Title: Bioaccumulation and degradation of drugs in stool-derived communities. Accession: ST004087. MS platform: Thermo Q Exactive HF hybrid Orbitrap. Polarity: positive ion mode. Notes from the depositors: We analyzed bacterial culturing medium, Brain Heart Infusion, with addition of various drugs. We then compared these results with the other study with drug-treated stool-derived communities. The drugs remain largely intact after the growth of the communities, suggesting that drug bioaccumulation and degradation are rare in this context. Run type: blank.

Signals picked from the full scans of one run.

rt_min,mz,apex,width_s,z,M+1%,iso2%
2.82,152.076,8.2e4,2,-,-,-
2.82,214.143,7.5e4,3,-,-,-
2.82,156.138,6.8e4,15,-,-,-
2.82,219.098,6.2e4,2,-,-,-
2.82,325.087,5.2e4,2,-,-,-
2.82,167.107,4.3e4,11,-,-,-
2.82,249.135,3.6e4,7,-,-,-
2.83,183.147,3.3e5,2,-,-,-
2.83,272.986,1.7e5,2,-,-,-
2.83,166.120,1.1e5,2,-,-,-
2.83,315.002,1.0e5,2,-,-,-
2.83,294.968,1.0e5,2,-,-,-
2.83,89.071,7.6e4,21,-,-,-
2.83,217.025,7.5e4,2,-,-,-
2.83,176.103,6.7e4,2,-,-,-
2.83,170.096,5.9e4,22,-,-,-
2.83,169.122,5.5e4,4,-,-,-
2.83,337.172,4.7e4,3,-,-,-
2.83,198.134,3.7e4,21,-,-,-
2.83,176.092,3.3e4,5,-,-,-
2.84,168.077,1.4e5,6,-,-,-
2.84,346.939,6.8e4,2,-,-,-
2.84,139.050,5.0e4,3,-,-,-
2.84,232.141,4.5e4,2,-,-,-
2.84,198.237,3.6e4,6,-,-,-
2.85,132.096,7.8e4,2,-,-,-
2.85,169.977,5.7e4,20,-,-,-
2.85,252.181,4.3e4,26,-,-,-
2.85,223.097,4.0e4,16,-,-,-
2.85,163.095,3.8e4,14,-,-,-
2.85,134.060,3.8e4,4,-,-,-
2.85,304.894,9.0e4,4,-,-,-
2.85,328.915,7.1e4,5,-,-,-
2.85,355.876,6.1e4,3,-,-,-
2.85,277.910,6.1e4,3,-,-,-
2.85,174.113,5.2e4,6,-,-,-
2.85,253.180,4.8e4,3,-,-,-
2.85,165.113,4.7e4,5,-,-,-
2.85,245.129,4.0e4,3,-,-,-
2.85,204.123,3.6e4,3,-,-,-
2.86,209.946,1.5e5,6,-,-,-
2.86,287.889,7.1e4,5,-,-,-
2.86,242.873,6.8e4,7,-,-,-
2.86,314.941,4.9e4,3,-,-,-
2.86,80.948,4.6e4,3,-,-,-
2.86,201.991,4.3e4,5,-,-,-
2.86,372.882,3.0e4,2,-,-,-
2.87,90.977,2.0e5,5,-,-,-
2.87,365.106,1.1e5,6,-,-,-
2.87,158.964,8.6e4,5,-,-,-
2.87,223.054,7.4e4,10,-,-,-
2.87,199.975,6.1e4,5,-,-,-
2.87,287.980,5.8e4,5,-,-,-
2.87,167.082,4.8e4,8,-,-,-
2.87,109.101,4.8e4,8,-,-,-
2.87,168.920,4.8e4,2,-,-,-
2.87,131.118,4.7e4,4,-,-,-
2.87,119.086,4.3e4,3,-,-,-
2.87,163.171,4.3e4,8,-,-,-
2.87,356.279,3.8e4,7,-,-,-
2.87,195.994,3.3e4,3,-,-,-
2.87,122.060,3.0e4,4,-,-,-
2.87,295.211,2.7e4,3,-,-,-
2.87,164.930,2.6e5,6,-,-,-
2.87,184.073,2.3e5,5,-,-,-
2.87,236.998,1.7e5,15,-,-,-
2.87,236.907,6.2e4,2,-,-,-
2.87,226.952,6.2e4,4,-,-,-
2.87,196.155,5.1e4,5,-,-,-
2.87,446.243,5.1e4,2,-,-,-
2.87,139.049,4.2e4,2,-,-,-
2.87,283.876,4.2e4,4,-,-,-
2.87,236.113,4.1e4,8,-,-,-
2.87,389.239,3.9e4,4,-,-,-
2.87,153.066,3.8e4,2,-,-,-
2.87,111.081,3.4e4,2,-,-,-
2.87,240.131,3.1e4,4,-,-,-
2.87,167.101,3.0e4,2,-,-,-
2.88,198.177,1.6e5,21,-,-,-
2.88,274.187,1.3e5,4,-,-,-
2.88,132.096,1.0e5,6,-,-,-
2.88,132.097,7.4e4,4,-,-,-
2.88,146.060,5.7e4,4,-,-,-
2.88,98.097,5.1e4,8,-,-,-
2.88,329.905,5.1e4,2,-,-,-
2.88,214.065,4.2e4,3,-,-,-
2.88,326.254,3.8e4,7,-,-,-
2.88,226.012,3.5e4,3,-,-,-
2.88,433.331,3.3e4,4,-,-,-
2.88,135.081,3.3e4,4,-,-,-
2.88,140.107,3.2e4,5,-,-,-
2.88,229.199,2.6e4,2,-,-,-
2.89,261.917,2.2e5,6,-,-,-
2.89,196.161,1.1e5,21,-,-,-
2.89,246.181,5.4e4,4,-,-,-
2.89,251.889,5.2e4,5,-,-,-
2.89,206.067,3.5e4,3,-,-,-
2.89,123.092,3.0e4,4,-,-,-
2.89,214.102,2.5e5,18,-,-,-
2.89,690.342,1.2e5,3,3,137,-
2.89,220.891,1.1e5,6,-,-,-
2.89,362.832,6.4e4,5,-,-,-
2.89,80.021,5.0e4,28,-,-,-
2.89,195.088,4.1e4,5,-,-,-
2.89,171.076,3.8e4,3,-,-,-
2.90,214.029,1.2e5,4,-,-,-
2.90,178.009,1.0e5,3,-,-,-
2.90,382.866,7.0e4,4,-,-,-
2.90,74.024,6.6e4,6,-,-,-
2.90,189.160,6.6e4,2,-,-,-
2.90,285.941,6.2e4,2,-,-,-
2.90,310.860,6.2e4,3,-,-,-
2.90,288.878,5.8e4,5,-,-,-
2.90,155.107,5.2e4,8,-,-,-
2.90,366.913,5.2e4,4,-,-,-
2.90,266.160,5.0e4,2,-,-,-
2.90,275.960,4.9e4,5,-,-,-
2.90,334.975,4.4e4,2,-,-,-
2.90,208.154,4.1e4,5,-,-,-
2.90,177.055,3.8e4,5,-,-,-
2.90,228.991,3.4e4,2,-,-,-
2.90,183.113,3.2e4,4,-,-,-
2.91,134.045,7.6e5,3,-,-,-
2.91,178.059,1.3e5,3,-,-,-
2.91,88.040,1.1e5,4,-,-,-
2.91,272.862,9.5e4,5,-,-,-
2.91,340.850,7.9e4,4,-,-,-
2.91,168.123,7.4e4,38,-,-,-
2.91,646.995,7.2e4,5,-,-,-
2.91,307.923,6.4e4,4,-,-,-
2.91,277.103,6.0e4,2,-,-,-
2.91,242.983,5.1e4,7,-,-,-
2.91,265.239,4.8e4,2,-,-,-
2.91,152.071,4.8e4,19,-,-,-
2.91,202.144,4.2e4,5,-,-,-
2.91,178.035,4.2e4,8,-,-,-
2.91,112.039,3.9e4,3,-,-,-
2.92,313.889,2.5e5,4,-,-,-
2.92,158.922,6.6e4,4,-,-,-
2.92,196.183,6.0e4,3,-,-,-
2.92,239.935,5.4e4,3,-,-,-
2.92,116.034,4.6e4,2,-,-,-
2.92,234.956,5.1e5,6,-,-,-
2.92,262.907,3.4e5,5,-,-,-
2.92,240.925,3.1e5,3,-,-,-
2.92,332.933,2.9e5,3,-,-,-
2.92,411.866,2.2e5,3,-,-,-
2.92,77.039,1.7e5,5,-,-,-
2.92,392.821,1.6e5,3,-,-,-
2.92,268.103,1.1e5,3,-,-,-
2.92,360.884,1.0e5,3,-,-,-
2.92,215.016,9.8e4,3,-,-,-
2.92,211.940,9.6e4,3,-,-,-
2.92,458.861,5.5e4,2,-,-,-
2.92,443.803,5.4e4,3,-,-,-
2.92,480.842,4.9e4,2,-,-,-
2.92,104.053,4.3e4,10,-,-,-
2.92,145.985,4.1e4,4,-,-,-
2.92,207.159,3.9e4,4,-,-,-
2.92,151.035,3.9e4,4,-,-,-
2.93,291.907,6.1e5,3,-,-,-
2.93,370.839,3.5e5,3,-,-,-
2.93,348.857,2.5e5,2,-,-,-
2.93,214.071,1.4e5,8,-,-,-
2.93,389.884,1.4e5,3,-,-,-
2.93,490.798,1.2e5,3,-,-,-
2.93,174.087,1.1e5,3,-,-,-
2.93,178.071,1.1e5,2,-,-,-
2.93,197.101,1.0e5,3,-,-,-
2.93,293.907,9.0e4,2,-,-,-
2.93,192.087,7.1e4,3,-,-,-
2.93,276.119,5.8e4,2,-,-,-
2.93,388.342,5.2e4,7,-,-,-
2.93,295.114,5.2e4,2,-,-,-
2.93,174.128,4.6e4,5,-,-,-
2.93,238.901,4.2e4,2,-,-,-
2.93,232.961,3.8e4,3,-,-,-
2.94,110.071,4.4e5,5,-,-,-
2.94,233.124,1.4e5,3,-,-,-
2.94,364.065,1.1e5,2,-,-,-
2.94,226.082,9.5e4,3,-,-,-
2.94,338.902,8.9e4,3,-,-,-
2.94,318.129,7.2e4,4,-,-,-
2.94,108.074,7.0e4,5,-,-,-
2.94,139.050,6.5e4,4,-,-,-
2.94,646.661,6.5e4,4,-,-,-
2.94,117.091,5.8e4,26,-,-,-
2.94,97.065,5.4e4,12,-,-,-
2.94,184.060,4.7e4,2,-,-,-
2.94,169.094,2.7e5,3,-,-,-
2.94,77.039,1.9e5,3,-,-,-
2.94,161.117,5.5e4,28,-,-,-
2.95,204.145,8.2e5,2,-,-,-
2.95,302.122,5.8e5,2,-,-,-
2.95,214.080,3.1e5,12,-,-,-
2.95,176.116,2.1e5,3,-,-,-
2.95,203.139,1.6e5,2,-,-,-
2.95,324.103,1.4e5,2,-,-,-
2.95,432.036,1.2e5,2,-,-,-
2.95,196.180,1.2e5,8,-,-,-
2.95,299.009,8.8e4,2,-,-,-
2.95,112.051,6.9e4,15,-,-,-
2.95,100.040,4.8e4,8,-,-,-
2.96,180.150,7.9e5,2,-,-,-
2.96,137.141,4.7e5,2,-,-,-
2.96,118.068,8.5e4,5,-,-,-
2.96,132.129,7.0e4,45,-,-,-
2.96,196.155,5.6e4,7,-,-,-
2.96,165.136,3.3e5,2,-,-,-
2.96,307.059,2.5e5,3,-,-,-
2.96,199.127,2.3e5,2,-,-,-
2.96,297.104,2.0e5,2,-,-,-
2.96,214.105,1.7e5,4,-,-,-
2.96,275.122,1.6e5,3,-,-,-
2.96,461.214,1.5e5,2,-,-,-
2.96,258.110,1.2e5,5,-,-,-
2.96,196.220,7.1e4,26,-,-,-
2.96,145.122,6.9e4,5,-,-,-
2.97,123.115,8.5e5,2,-,-,-
2.97,90.119,7.0e5,2,-,-,-
2.97,137.152,6.8e5,2,-,-,-
2.97,84.081,6.7e5,5,-,-,-
2.97,137.130,5.3e5,2,-,-,-
2.97,156.160,4.8e5,2,-,-,-
2.97,246.156,4.7e5,2,-,-,-
2.97,257.234,3.6e5,2,-,-,-
2.97,93.135,2.8e5,2,-,-,-
2.97,122.108,1.9e5,2,-,-,-
2.97,363.238,1.9e5,2,-,-,-
2.97,276.167,1.7e5,3,-,-,-
2.97,227.114,1.5e5,5,-,-,-
2.97,329.041,1.4e5,2,-,-,-
2.97,213.098,1.3e5,3,-,-,-
2.97,129.121,1.1e5,3,-,-,-
2.97,117.074,9.8e4,20,-,-,-
2.97,117.066,9.1e4,11,-,-,-
2.97,196.121,8.2e4,13,-,-,-
2.97,587.292,8.0e4,2,-,-,-
2.97,109.158,7.4e4,2,-,-,-
2.97,132.074,7.2e4,10,-,-,-
2.97,197.167,7.1e4,5,-,-,-
2.97,213.160,4.9e4,11,-,-,-
2.97,73.065,4.7e4,6,-,-,-
2.98,133.097,5.9e5,2,-,-,-
2.98,218.149,3.5e5,2,-,-,-
2.98,257.088,3.5e5,2,-,-,-
2.98,309.060,3.2e5,2,-,-,-
2.98,255.088,2.8e5,3,-,-,-
2.98,129.102,2.0e5,3,-,-,-
2.98,122.131,2.0e5,2,-,-,-
2.98,641.822,2.0e5,2,2,47,-
2.98,139.135,1.9e5,2,-,-,-
2.98,247.140,7.7e4,5,-,-,-
2.98,277.070,6.6e4,3,-,-,-
2.98,213.207,3.2e5,6,-,-,-
2.98,331.041,1.6e5,2,-,-,-
2.98,259.084,1.3e5,2,-,-,-
2.98,279.070,1.2e5,2,-,-,-
2.98,284.135,1.1e5,3,-,-,-
2.98,120.607,9.1e4,2,-,-,-
2.99,576.302,4.5e5,3,2,84,-
2.99,304.161,2.7e5,4,-,-,-
2.99,238.952,2.0e5,3,-,-,-
2.99,243.109,1.5e5,5,-,-,-
2.99,160.986,1.3e5,3,-,-,-
2.99,98.594,1.2e5,6,-,-,-
2.99,293.907,1.2e5,4,-,-,-
2.99,347.193,6.9e4,3,-,-,-
2.99,125.107,6.3e4,6,-,-,-
3.00,139.988,7.3e5,3,-,-,-
3.00,236.957,5.9e5,3,-,-,-
3.00,143.959,3.4e5,4,-,-,-
3.00,140.996,3.1e5,3,-,-,-
3.00,141.983,2.3e5,4,-,-,-
3.00,248.161,1.7e5,3,-,-,-
3.00,226.012,1.4e5,4,-,-,-
3.00,142.991,1.4e5,3,-,-,-
3.00,145.954,1.3e5,3,-,-,-
3.00,161.970,1.2e5,3,-,-,-
3.00,238.907,9.0e4,3,-,-,-
3.00,212.957,8.4e4,4,-,-,-
3.00,332.916,7.4e4,2,-,-,-
3.00,315.889,7.3e4,3,-,-,-
3.00,107.108,7.2e4,7,-,-,-
3.00,330.916,7.0e4,2,-,-,-
3.00,195.931,6.8e4,3,-,-,-
3.00,116.972,6.4e4,4,-,-,-
3.00,179.143,5.8e4,6,-,-,-
3.00,174.957,5.6e4,3,-,-,-
3.00,265.913,5.5e4,3,-,-,-
3.00,181.014,5.5e4,3,-,-,-
3.00,174.112,4.4e4,4,-,-,-
3.00,263.918,1.5e5,3,-,-,-
3.00,208.653,9.1e4,2,-,-,-
3.00,124.097,6.7e4,6,-,-,-
3.00,270.120,6.0e4,2,-,-,-
3.00,183.101,4.8e4,3,-,-,-
3.00,289.980,4.6e4,3,-,-,-
3.00,167.107,4.3e4,13,-,-,-
3.01,232.140,2.9e5,4,-,-,-
3.01,77.039,2.3e5,2,-,-,-
3.01,276.155,2.1e5,4,-,-,-
3.01,337.172,2.1e5,5,-,-,-
3.01,196.178,9.9e4,7,-,-,-
3.01,277.139,6.8e4,3,-,-,-
3.01,230.140,6.3e4,5,-,-,-
3.01,211.946,6.3e4,3,-,-,-
3.01,238.155,5.6e4,5,-,-,-
3.01,287.244,5.0e4,3,-,-,-
3.01,199.132,4.3e4,3,-,-,-
3.01,240.925,3.9e4,2,-,-,-
3.02,204.134,2.1e5,4,-,-,-
3.02,338.513,1.3e5,4,3,55,-
3.02,201.976,9.1e4,4,-,-,-
3.02,275.171,7.7e4,3,-,-,-
3.02,313.889,6.8e4,5,-,-,-
3.02,328.011,5.6e4,4,-,-,-
3.02,179.128,5.3e4,9,-,-,-
3.02,210.170,5.1e4,4,-,-,-
3.02,214.211,4.5e4,4,-,-,-
3.02,79.009,4.0e4,4,-,-,-
3.02,155.118,3.6e4,4,-,-,-
3.02,142.962,2.7e4,2,-,-,-
3.03,290.146,1.5e5,3,-,-,-
3.03,333.177,1.4e5,3,-,-,-
3.03,327.682,8.4e4,3,-,-,-
3.03,262.907,6.9e4,4,-,-,-
3.03,227.223,6.4e4,4,-,-,-
3.03,138.055,4.1e4,3,-,-,-
3.03,507.266,3.8e5,5,2,57,-
3.03,77.039,2.1e5,3,-,-,-
3.03,214.030,2.0e5,4,-,-,-
3.03,234.145,1.9e5,3,-,-,-
3.03,262.140,1.9e5,3,-,-,-
3.03,303.178,1.6e5,6,-,-,-
3.03,223.075,1.5e5,3,-,-,-
3.03,262.151,1.5e5,3,-,-,-
3.03,214.144,1.4e5,3,-,-,-
3.03,517.334,1.1e5,2,-,-,-
3.03,591.293,1.1e5,3,2,82,-
3.03,404.214,7.8e4,3,-,-,-
3.03,228.232,7.1e4,15,-,-,-
3.03,126.074,5.8e4,18,-,-,-
3.03,174.087,5.2e4,9,-,-,-
3.03,447.347,5.0e4,5,-,-,-
3.03,160.097,4.7e4,3,-,-,-
3.03,245.233,4.4e4,4,-,-,-
3.03,391.182,4.3e4,2,-,-,-
3.03,228.123,4.2e4,4,-,-,-
3.03,271.104,3.9e4,4,-,-,-
3.04,309.166,2.4e5,5,-,-,-
3.04,218.186,1.5e5,2,-,-,-
3.04,261.156,1.4e5,2,-,-,-
3.04,259.171,1.4e5,4,2,34,-
3.04,132.096,8.8e4,5,-,-,-
3.04,289.162,7.9e4,3,-,-,-
3.04,118.063,6.3e4,3,-,-,-
3.04,237.163,5.8e4,2,-,-,-
3.04,293.136,5.7e4,5,-,-,-
3.04,317.190,5.5e4,5,-,-,-
3.04,111.044,4.9e4,8,-,-,-
3.04,153.102,4.7e4,7,-,-,-
3.04,88.022,4.5e4,6,-,-,-
3.04,80.131,3.7e4,6,-,-,-
3.04,183.113,3.2e4,4,-,-,-
3.04,178.036,3.0e4,3,-,-,-
3.05,291.907,1.1e5,12,-,-,-
3.05,349.172,8.7e4,2,-,-,-
3.05,259.627,7.9e4,4,-,-,-
3.05,266.166,5.4e4,3,-,-,-
3.05,95.086,5.2e4,9,-,-,-
3.05,153.091,4.6e4,4,-,-,-
3.05,244.191,4.2e4,3,-,-,-
3.05,316.187,6.9e5,5,2,32,-
3.05,112.112,1.9e5,3,-,-,-
3.05,147.162,6.3e4,5,-,-,-
3.05,172.097,5.4e4,7,-,-,-
3.05,89.116,4.6e4,6,-,-,-
3.05,169.122,4.6e4,6,-,-,-
3.05,188.128,4.6e4,7,-,-,-
3.05,309.227,4.4e4,7,-,-,-
3.05,207.159,3.8e4,3,-,-,-
3.05,294.228,3.8e4,3,-,-,-
3.05,181.134,3.5e4,5,-,-,-
3.06,284.172,8.4e5,5,1,15,-
3.06,129.139,4.2e5,3,-,-,-
3.06,198.177,1.3e5,7,-,-,-
3.06,380.217,1.1e5,4,-,-,-
3.06,491.788,9.1e4,3,2,82,-
3.06,205.118,7.7e4,5,-,-,-
3.06,390.198,5.7e4,2,-,-,-
3.06,515.263,4.7e4,4,-,-,-
3.06,118.069,4.5e4,5,-,-,-
3.06,148.097,4.3e4,8,-,-,-
3.06,145.122,4.1e4,4,-,-,-
3.07,181.988,1.2e5,7,-,-,-
3.07,312.178,1.2e5,4,-,-,-
3.07,238.165,5.9e4,6,-,-,-
3.07,232.114,4.4e4,6,-,-,-
3.07,142.939,1.8e5,2,-,-,-
